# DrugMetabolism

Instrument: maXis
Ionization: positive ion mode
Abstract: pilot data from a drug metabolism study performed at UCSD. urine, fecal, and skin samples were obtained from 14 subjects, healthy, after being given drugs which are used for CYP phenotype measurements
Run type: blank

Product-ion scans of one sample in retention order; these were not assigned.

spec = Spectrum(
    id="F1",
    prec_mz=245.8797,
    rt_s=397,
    peak_list=[
    (107.9740, 11),
    (124.0872, 100),
    (125.0887, 5),
    (148.0915, 6),
    (150.0860, 6),
    (186.1030, 6),
    (189.1117, 7),
    (202.0918, 6),
    (226.2193, 7),
    (230.8902, 6),
    (234.9012, 12)
]
)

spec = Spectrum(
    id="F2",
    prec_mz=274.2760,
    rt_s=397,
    peak_list=[
    (162.0504, 6),
    (251.8755, 7),
    (255.2460, 5),
    (256.2684, 5),
    (274.2775, 100)
]
)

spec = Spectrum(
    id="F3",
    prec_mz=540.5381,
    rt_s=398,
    peak_list=[
    (146.9120, 7),
    (153.1335, 8),
    (184.8880, 12),
    (280.9060, 10),
    (281.2975, 51),
    (282.2805, 100),
    (283.2797, 37),
    (284.2861, 8),
    (292.0501, 8),
    (299.3049, 46),
    (300.3105, 19),
    (309.9079, 12),
    (311.3004, 9),
    (331.0837, 7),
    (367.1881, 10),
    (429.1771, 9),
    (432.6675, 12),
    (438.9747, 10),
    (471.2350, 7),
    (472.8218, 10),
    (497.2843, 14),
    (537.3508, 7),
    (537.4167, 18),
    (537.5311, 49),
    (537.6201, 11),
    (538.2514, 11),
    (538.5381, 20),
    (540.5334, 83)
]
)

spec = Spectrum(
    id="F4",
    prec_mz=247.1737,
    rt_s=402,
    peak_list=[
    (80.9460, 16),
    (107.9669, 5),
    (124.0871, 100),
    (125.0931, 12),
    (127.1364, 4),
    (165.1164, 6),
    (189.0922, 3),
    (189.1118, 9),
    (204.8597, 6),
    (215.1152, 4),
    (217.8992, 6),
    (228.0552, 5),
    (237.8891, 4)
]
)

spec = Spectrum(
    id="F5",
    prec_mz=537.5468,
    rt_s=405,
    peak_list=[
    (206.8971, 5),
    (247.2476, 5),
    (254.2545, 5),
    (257.2642, 5),
    (281.2696, 7),
    (281.2961, 18),
    (282.2809, 100),
    (283.2823, 11),
    (284.2628, 5),
    (295.1577, 7),
    (299.0623, 6),
    (299.3058, 26),
    (300.0779, 7),
    (300.3093, 10),
    (318.7973, 8),
    (351.1778, 9),
    (363.1805, 5),
    (373.0271, 6),
    (381.7896, 6),
    (426.7881, 5),
    (469.3337, 8),
    (470.2109, 6),
    (475.3098, 6),
    (489.8175, 6),
    (534.2478, 7),
    (534.5526, 5),
    (535.2844, 9),
    (535.3306, 5)
]
)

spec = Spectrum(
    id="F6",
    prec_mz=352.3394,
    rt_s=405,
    peak_list=[
    (75.0271, 26),
    (87.0650, 5),
    (91.0559, 7),
    (100.0638, 6),
    (126.0501, 7),
    (127.0851, 4),
    (133.1076, 11),
    (145.1034, 6),
    (147.1005, 7),
    (161.1338, 6),
    (217.2017, 6),
    (236.9348, 7),
    (240.0707, 4),
    (251.2269, 4),
    (270.1092, 4),
    (270.8565, 7),
    (283.2662, 5),
    (291.1554, 4),
    (311.3282, 7),
    (329.2881, 6),
    (329.3249, 100),
    (330.3373, 11),
    (331.3282, 4),
    (333.2045, 4),
    (335.0712, 8),
    (347.3291, 4),
    (352.3364, 30)
]
)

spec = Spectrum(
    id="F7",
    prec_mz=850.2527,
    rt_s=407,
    peak_list=[
    (223.0660, 35),
    (224.0629, 10),
    (281.0522, 18),
    (282.0537, 11),
    (285.0200, 10),
    (297.0867, 17),
    (299.0619, 22),
    (341.0145, 26),
    (355.0703, 100),
    (356.0699, 29),
    (357.0688, 22),
    (359.0343, 15),
    (360.0241, 14),
    (371.1026, 92),
    (372.1043, 49),
    (373.0979, 36),
    (429.0593, 10),
    (429.0941, 38),
    (445.1226, 43),
    (446.1237, 37),
    (447.1158, 17),
    (448.1234, 14),
    (503.1035, 11),
    (505.1104, 14),
    (519.1332, 15),
    (520.1384, 11),
    (577.1362, 11),
    (816.2115, 10)
]
)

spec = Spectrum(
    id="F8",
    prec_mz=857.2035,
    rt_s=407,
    peak_list=[
    (223.0654, 4),
    (266.9980, 4),
    (268.9683, 5),
    (329.1054, 3),
    (343.0240, 3),
    (355.0754, 10),
    (356.0710, 4),
    (358.0702, 3),
    (359.0349, 5),
    (361.0247, 6),
    (371.1030, 8),
    (372.1083, 5),
    (373.0987, 4),
    (374.0995, 4),
    (375.1043, 4),
    (376.0667, 4),
    (422.6910, 3),
    (447.1122, 4),
    (449.1090, 6),
    (498.7024, 3),
    (506.1139, 3),
    (523.1466, 5),
    (583.1725, 4),
    (608.3896, 4),
    (819.5160, 4),
    (855.0753, 5),
    (855.2021, 100),
    (857.2068, 55)
]
)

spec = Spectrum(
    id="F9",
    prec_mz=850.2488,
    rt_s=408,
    peak_list=[
    (167.0567, 9),
    (223.0668, 11),
    (225.0400, 7),
    (267.0007, 8),
    (281.0513, 29),
    (285.0067, 8),
    (297.0847, 20),
    (299.0582, 7),
    (341.0193, 15),
    (355.0712, 96),
    (356.0667, 23),
    (357.0688, 15),
    (359.0268, 14),
    (360.0298, 11),
    (371.0999, 100),
    (372.1042, 55),
    (373.0981, 13),
    (429.0878, 34),
    (430.0962, 6),
    (431.0819, 8),
    (445.1203, 40),
    (446.1216, 10),
    (447.1248, 7),
    (503.0976, 7),
    (519.1293, 8),
    (577.1294, 10),
    (816.2206, 6),
    (850.2539, 20)
]
)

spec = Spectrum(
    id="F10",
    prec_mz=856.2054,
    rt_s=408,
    peak_list=[
    (226.0413, 5),
    (285.0289, 6),
    (297.0858, 7),
    (301.0605, 6),
    (355.0694, 27),
    (356.0741, 12),
    (356.9804, 6),
    (357.0704, 19),
    (359.0305, 9),
    (359.0730, 7),
    (360.0254, 5),
    (371.0966, 7),
    (372.1086, 17),
    (372.6911, 5),
    (373.0901, 14),
    (374.1155, 5),
    (375.0931, 11),
    (430.0994, 8),
    (431.0891, 10),
    (446.1150, 8),
    (447.1208, 11),
    (448.1422, 6),
    (449.1154, 10),
    (586.7815, 5),
    (631.9745, 6),
    (807.0600, 5),
    (852.5451, 6),
    (856.2023, 100)
]
)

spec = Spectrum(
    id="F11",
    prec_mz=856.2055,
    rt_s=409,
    peak_list=[
    (80.9481, 7),
    (297.0920, 6),
    (299.0599, 13),
    (301.0597, 8),
    (343.0173, 7),
    (343.0445, 7),
    (344.0240, 6),
    (355.0629, 18),
    (356.0679, 7),
    (358.0667, 8),
    (359.0657, 7),
    (371.1019, 14),
    (372.1027, 17),
    (373.0976, 26),
    (374.1039, 9),
    (417.0467, 6),
    (430.0911, 8),
    (431.0851, 8),
    (432.0677, 5),
    (447.1238, 12),
    (449.9361, 5),
    (506.1059, 7),
    (620.4966, 5),
    (646.2697, 5),
    (685.4247, 6),
    (812.0541, 6),
    (852.2372, 6),
    (856.2072, 100)
]
)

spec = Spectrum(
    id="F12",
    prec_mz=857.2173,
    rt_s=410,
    peak_list=[
    (100.1113, 6),
    (158.9929, 7),
    (267.0140, 4),
    (288.0073, 4),
    (298.8669, 5),
    (299.0551, 9),
    (340.8032, 4),
    (343.0227, 4),
    (348.7735, 4),
    (355.0689, 4),
    (356.0724, 5),
    (357.0642, 4),
    (359.0220, 5),
    (361.0262, 4),
    (363.2144, 4),
    (371.1011, 11),
    (372.0992, 13),
    (373.0943, 6),
    (375.1083, 5),
    (377.9658, 8),
    (447.1237, 6),
    (447.4711, 4),
    (448.4571, 6),
    (577.4562, 4),
    (750.4470, 5),
    (799.7119, 5),
    (853.2550, 4),
    (855.2029, 100)
]
)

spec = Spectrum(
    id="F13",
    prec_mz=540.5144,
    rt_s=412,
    peak_list=[
    (140.9015, 9),
    (146.9184, 8),
    (159.9680, 7),
    (177.0818, 8),
    (190.9021, 6),
    (203.0276, 8),
    (206.9043, 8),
    (224.0303, 10),
    (229.0631, 8),
    (256.2625, 14),
    (280.7977, 8),
    (281.2950, 22),
    (282.2409, 7),
    (282.2812, 100),
    (283.2858, 11),
    (284.2839, 5),
    (295.1476, 7),
    (299.3063, 36),
    (300.3190, 7),
    (303.1377, 9),
    (311.2921, 17),
    (343.7679, 9),
    (472.9684, 6),
    (482.2362, 9),
    (537.3380, 18),
    (537.5336, 13),
    (538.2579, 8),
    (538.5341, 13)
]
)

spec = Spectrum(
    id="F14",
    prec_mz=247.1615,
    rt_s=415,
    peak_list=[
    (80.9479, 11),
    (124.0864, 100),
    (125.0895, 29),
    (128.9597, 4),
    (181.9843, 5),
    (206.1474, 11),
    (208.8075, 3)
]
)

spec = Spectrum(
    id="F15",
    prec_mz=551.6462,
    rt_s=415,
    peak_list=[
    (80.9483, 66),
    (158.9661, 58),
    (162.9986, 100),
    (184.8855, 46),
    (201.0411, 66),
    (216.9189, 64),
    (233.1612, 84),
    (280.2692, 40),
    (282.2820, 66),
    (291.1489, 46),
    (296.9450, 44),
    (298.3397, 56),
    (346.0141, 60),
    (359.3939, 34),
    (365.0627, 54),
    (419.0228, 54),
    (425.2072, 78),
    (510.9505, 60),
    (515.3911, 74),
    (548.3086, 44),
    (548.4583, 40),
    (549.3143, 38)
]
)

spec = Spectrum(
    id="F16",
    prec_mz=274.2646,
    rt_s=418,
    peak_list=[
    (114.0628, 80),
    (138.9115, 33),
    (147.0886, 89),
    (148.9293, 49),
    (216.0229, 36),
    (255.2550, 100)
]
)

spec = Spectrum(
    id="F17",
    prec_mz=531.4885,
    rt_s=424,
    peak_list=[
    (173.0513, 6),
    (181.0854, 5),
    (196.8717, 4),
    (202.1593, 3),
    (208.8870, 3),
    (281.2941, 7),
    (294.1407, 3),
    (410.8473, 3),
    (426.7969, 4),
    (461.0072, 5),
    (489.3413, 3),
    (528.3020, 4),
    (529.4210, 4),
    (531.4902, 100)
]
)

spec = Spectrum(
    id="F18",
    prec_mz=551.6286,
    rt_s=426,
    peak_list=[
    (80.9510, 12),
    (182.9604, 6),
    (192.9094, 9),
    (205.0878, 4),
    (218.9241, 12),
    (227.0873, 5),
    (303.9959, 6),
    (309.2816, 11),
    (314.2404, 8),
    (342.7625, 5),
    (363.7931, 6),
    (386.2447, 6),
    (387.1061, 6),
    (437.2019, 6),
    (452.4780, 11),
    (491.4031, 6),
    (501.5340, 6),
    (514.9876, 8),
    (530.4913, 8),
    (531.4323, 5),
    (532.5308, 4),
    (547.6816, 6),
    (551.6299, 100)
]
)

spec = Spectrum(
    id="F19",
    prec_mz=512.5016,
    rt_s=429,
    peak_list=[
    (179.0987, 8),
    (254.2536, 18),
    (255.2500, 12),
    (256.2656, 12),
    (281.2949, 13),
    (282.2762, 10),
    (283.2742, 29),
    (299.3116, 11),
    (310.8159, 7),
    (382.9475, 8),
    (391.1953, 11),
    (469.9916, 10),
    (509.1519, 6),
    (509.3892, 9),
    (509.4475, 7),
    (509.5074, 18),
    (510.3023, 6),
    (510.5161, 7),
    (512.5045, 100)
]
)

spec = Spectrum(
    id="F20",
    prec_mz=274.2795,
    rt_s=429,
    peak_list=[
    (154.9737, 34),
    (188.0652, 42),
    (255.2448, 60),
    (256.2662, 100),
    (256.9139, 63),
    (257.2649, 53)
]
)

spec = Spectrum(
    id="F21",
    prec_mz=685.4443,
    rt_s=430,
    peak_list=[
    (175.0300, 8),
    (239.0938, 7),
    (299.0593, 3),
    (311.2950, 5),
    (317.1973, 6),
    (328.8027, 7),
    (335.2142, 6),
    (352.9824, 4),
    (399.2353, 7),
    (517.9604, 5),
    (569.3929, 13),
    (576.7232, 4),
    (576.8639, 4),
    (608.3431, 4),
    (615.6751, 5),
    (619.0015, 4),
    (620.2465, 5),
    (628.4233, 3),
    (628.5592, 4),
    (649.5668, 5),
    (670.4264, 5),
    (678.6498, 3),
    (681.8513, 3),
    (682.4454, 9),
    (683.4108, 4),
    (685.4406, 100)
]
)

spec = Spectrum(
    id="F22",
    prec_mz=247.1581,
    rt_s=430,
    peak_list=[
    (80.9462, 6),
    (82.9445, 7),
    (124.0866, 100),
    (125.0879, 14),
    (135.9718, 5),
    (148.0864, 5),
    (149.0809, 6),
    (165.1147, 6),
    (202.2115, 9),
    (206.1104, 6),
    (206.1514, 6),
    (225.8654, 6),
    (230.1432, 8),
    (247.1607, 7)
]
)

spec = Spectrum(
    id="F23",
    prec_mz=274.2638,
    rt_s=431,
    peak_list=[
    (80.9467, 94),
    (107.9653, 91),
    (174.0576, 77),
    (189.1592, 80),
    (202.1711, 57),
    (234.1850, 71),
    (241.9261, 60),
    (251.8618, 100)
]
)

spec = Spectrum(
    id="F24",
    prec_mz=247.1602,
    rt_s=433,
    peak_list=[
    (80.9460, 12),
    (97.8742, 8),
    (115.9635, 6),
    (123.9028, 3),
    (124.0877, 100),
    (124.1410, 5),
    (125.0909, 12),
    (129.9413, 6),
    (148.0880, 5),
    (204.9770, 5),
    (206.1382, 8),
    (221.1052, 6)
]
)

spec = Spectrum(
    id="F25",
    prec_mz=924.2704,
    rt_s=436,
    peak_list=[
    (207.0281, 14),
    (223.0658, 26),
    (224.0696, 10),
    (225.0442, 13),
    (239.0975, 23),
    (281.0495, 16),
    (285.0098, 12),
    (299.0631, 36),
    (324.9780, 16),
    (341.0181, 12),
    (355.0705, 91),
    (356.0679, 15),
    (357.0669, 19),
    (359.0256, 10),
    (361.0248, 12),
    (371.1007, 100),
    (373.0966, 35),
    (415.0365, 15),
    (429.0866, 45),
    (430.0910, 30),
    (431.0845, 9),
    (445.1207, 87),
    (446.1113, 16),
    (447.1154, 14),
    (519.1522, 18),
    (521.1426, 9),
    (523.1452, 10),
    (891.2524, 10)
]
)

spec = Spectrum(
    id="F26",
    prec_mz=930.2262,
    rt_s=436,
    peak_list=[
    (207.0376, 10),
    (223.0657, 7),
    (287.0130, 10),
    (297.0827, 15),
    (299.0806, 7),
    (301.0694, 6),
    (326.9688, 7),
    (355.0670, 38),
    (356.0782, 11),
    (357.0636, 26),
    (359.0319, 17),
    (360.0319, 11),
    (360.0834, 9),
    (361.0247, 17),
    (371.0882, 14),
    (372.0990, 12),
    (373.1045, 14),
    (410.8428, 10),
    (429.0827, 12),
    (430.0818, 11),
    (431.1024, 14),
    (432.0797, 6),
    (445.1223, 36),
    (449.1188, 7),
    (527.4449, 7),
    (669.1725, 7),
    (868.0003, 6),
    (930.2296, 100)
]
)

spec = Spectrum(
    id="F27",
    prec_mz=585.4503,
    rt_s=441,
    peak_list=[
    (80.9477, 20),
    (82.9486, 6),
    (131.8223, 9),
    (158.9631, 9),
    (191.8908, 7),
    (216.9347, 7),
    (223.8862, 11),
    (225.8796, 8),
    (247.1683, 9),
    (283.2599, 7),
    (293.2086, 8),
    (310.3105, 9),
    (418.7712, 13),
    (530.3834, 9),
    (546.9445, 7),
    (563.5723, 10),
    (564.3895, 8),
    (577.9966, 7),
    (583.3494, 7),
    (585.4506, 100)
]
)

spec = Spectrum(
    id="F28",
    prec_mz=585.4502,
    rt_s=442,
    peak_list=[
    (129.9847, 7),
    (140.9734, 6),
    (226.9521, 4),
    (232.8507, 6),
    (248.8599, 7),
    (249.1449, 3),
    (253.0962, 6),
    (282.2783, 4),
    (288.8302, 3),
    (310.2849, 4),
    (311.2492, 5),
    (332.8319, 7),
    (358.8876, 4),
    (377.0077, 9),
    (397.0582, 6),
    (398.8096, 6),
    (411.7587, 5),
    (417.7675, 6),
    (419.2553, 7),
    (501.1415, 6),
    (537.5450, 6),
    (538.5494, 5),
    (578.3043, 4),
    (582.2806, 5),
    (582.6208, 8),
    (583.2937, 5),
    (585.4497, 100)
]
)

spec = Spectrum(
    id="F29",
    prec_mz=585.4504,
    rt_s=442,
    peak_list=[
    (82.9461, 4),
    (140.0655, 4),
    (146.9576, 6),
    (216.8978, 4),
    (226.9545, 3),
    (232.0648, 3),
    (242.9264, 3),
    (248.8585, 10),
    (255.9306, 3),
    (267.0604, 5),
    (271.1178, 3),
    (276.8702, 7),
    (278.1085, 3),
    (323.0829, 5),
    (348.9840, 4),
    (352.8927, 4),
    (361.1810, 6),
    (361.9594, 4),
    (376.3017, 3),
    (402.0860, 8),
    (527.4462, 4),
    (529.3837, 5),
    (540.2628, 5),
    (580.0081, 7),
    (582.3217, 4),
    (583.4249, 6),
    (583.4713, 7),
    (585.4518, 100)
]
)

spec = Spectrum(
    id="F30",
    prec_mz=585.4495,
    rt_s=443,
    peak_list=[
    (80.9482, 10),
    (82.9432, 9),
    (132.9864, 10),
    (216.9174, 10),
    (254.1176, 10),
    (256.8226, 6),
    (282.2843, 11),
    (299.0972, 10),
    (321.1529, 8),
    (346.8268, 6),
    (352.7832, 7),
    (372.9590, 13),
    (382.7702, 13),
    (385.2560, 7),
    (387.0571, 8),
    (411.2614, 8),
    (416.7072, 6),
    (438.9174, 8),
    (448.8180, 12),
    (466.0791, 10),
    (470.7063, 7),
    (521.7682, 11),
    (537.5372, 11),
    (543.2613, 11),
    (547.9738, 7),
    (558.0403, 10),
    (583.2900, 8),
    (585.4474, 100)
]
)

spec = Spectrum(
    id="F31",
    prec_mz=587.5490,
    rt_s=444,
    peak_list=[
    (80.9472, 7),
    (90.9785, 5),
    (132.9900, 4),
    (191.8859, 6),
    (217.0381, 6),
    (218.9183, 3),
    (226.9473, 3),
    (258.8919, 5),
    (329.2510, 4),
    (336.9215, 4),
    (352.8072, 4),
    (352.8944, 3),
    (354.8941, 6),
    (373.1590, 5),
    (381.8881, 5),
    (402.8831, 5),
    (408.1668, 4),
    (410.7657, 3),
    (412.7651, 4),
    (416.9686, 6),
    (418.9940, 5),
    (457.7161, 3),
    (518.9857, 4),
    (530.3483, 4),
    (585.3206, 4),
    (585.3817, 6),
    (585.4499, 45),
    (587.5548, 100)
]
)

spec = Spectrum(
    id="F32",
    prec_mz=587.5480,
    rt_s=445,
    peak_list=[
    (84.0360, 3),
    (90.9525, 3),
    (112.0751, 2),
    (156.0211, 3),
    (184.8914, 5),
    (196.0648, 2),
    (216.9189, 3),
    (217.0826, 3),
    (226.9523, 5),
    (249.8584, 3),
    (274.8865, 2),
    (283.9662, 2),
    (284.9636, 2),
    (317.9140, 2),
    (344.7661, 3),
    (352.2706, 5),
    (365.9249, 2),
    (415.7541, 2),
    (418.2609, 2),
    (423.3851, 2),
    (449.7582, 2),
    (462.7806, 2),
    (521.1764, 2),
    (529.3733, 2),
    (559.2712, 3),
    (585.3672, 3),
    (585.4473, 11),
    (587.5533, 100)
]
)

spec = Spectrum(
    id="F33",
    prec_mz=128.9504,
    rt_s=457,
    peak_list=[
    (87.9569, 6),
    (88.9668, 5),
    (96.9622, 5),
    (97.0061, 6),
    (107.9525, 5),
    (117.9721, 7),
    (118.9404, 5),
    (128.9506, 100)
]
)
